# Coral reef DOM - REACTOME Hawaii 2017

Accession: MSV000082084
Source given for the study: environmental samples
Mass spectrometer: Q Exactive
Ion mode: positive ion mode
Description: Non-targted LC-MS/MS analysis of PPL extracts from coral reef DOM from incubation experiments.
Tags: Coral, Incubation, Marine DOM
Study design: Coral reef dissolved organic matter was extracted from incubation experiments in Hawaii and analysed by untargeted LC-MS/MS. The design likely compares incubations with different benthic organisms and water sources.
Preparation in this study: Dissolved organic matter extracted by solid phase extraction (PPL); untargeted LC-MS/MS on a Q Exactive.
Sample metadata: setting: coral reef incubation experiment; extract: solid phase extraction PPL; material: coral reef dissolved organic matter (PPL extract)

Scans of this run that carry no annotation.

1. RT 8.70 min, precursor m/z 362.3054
91.054 41 | 270.243 26 | 362.306 100

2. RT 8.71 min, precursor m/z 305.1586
111.008 3 | 129.018 100 | 139.003 11 | 147.029 4 | 157.013 21 | 185.081 37

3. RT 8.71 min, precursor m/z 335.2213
97.028 48 | 109.101 38 | 121.101 12 | 129.055 12 | 145.101 20 | 149.060 15 | 187.148 12 | 197.132 18 | 205.122 20 | 215.143 12 | 219.102 16 | 233.117 78 | 243.138 15 | 243.211 33 | 253.195 23 | 271.171 12 | 271.205 100 | 289.180 12 | 303.158 16 | 317.175 17 | 317.211 24 | 335.220 26

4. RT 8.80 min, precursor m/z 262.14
83.086 5 | 93.070 4 | 104.050 4 | 105.034 4 | 137.060 8 | 163.039 17 | 180.066 100 | 262.142 61

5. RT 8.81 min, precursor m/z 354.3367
81.070 4 | 85.101 5 | 95.086 6 | 113.096 5 | 155.143 100 | 200.201 19 | 354.337 46

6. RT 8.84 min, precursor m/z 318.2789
81.070 1 | 84.081 1 | 85.065 1 | 91.054 7 | 95.086 1 | 100.112 1 | 107.086 1 | 109.101 2 | 113.060 1 | 127.112 2 | 136.112 1 | 183.174 17 | 187.149 1 | 205.160 1 | 212.238 1 | 219.175 5 | 226.218 1 | 237.185 2 | 251.166 1 | 256.263 3 | 300.267 4 | 318.278 100

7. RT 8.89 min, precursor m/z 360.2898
81.070 5 | 91.054 13 | 95.086 4 | 109.101 3 | 123.117 3 | 130.086 6 | 183.175 5 | 207.174 5 | 225.185 100 | 268.227 7 | 360.290 48

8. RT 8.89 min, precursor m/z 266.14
129.070 25 | 189.091 100 | 235.097 15 | 249.112 8 | 253.107 9 | 266.141 4

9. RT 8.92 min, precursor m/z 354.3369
81.070 3 | 85.101 4 | 95.086 5 | 99.080 6 | 111.080 21 | 113.096 3 | 155.143 100 | 169.122 5 | 200.201 16 | 336.268 3 | 354.337 74

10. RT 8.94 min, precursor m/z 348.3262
91.054 100 | 256.227 51 | 256.263 13 | 348.328 66

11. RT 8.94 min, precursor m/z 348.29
91.054 53 | 256.227 31 | 256.263 4 | 348.290 100

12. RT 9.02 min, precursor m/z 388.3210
81.070 8 | 84.081 4 | 85.065 11 | 85.101 5 | 91.054 29 | 93.070 2 | 95.086 7 | 101.060 9 | 107.086 2 | 109.101 5 | 113.096 7 | 119.085 2 | 121.101 2 | 123.117 3 | 133.101 2 | 135.117 5 | 136.112 7 | 174.128 2 | 235.206 7 | 253.216 56 | 296.258 10 | 388.321 100
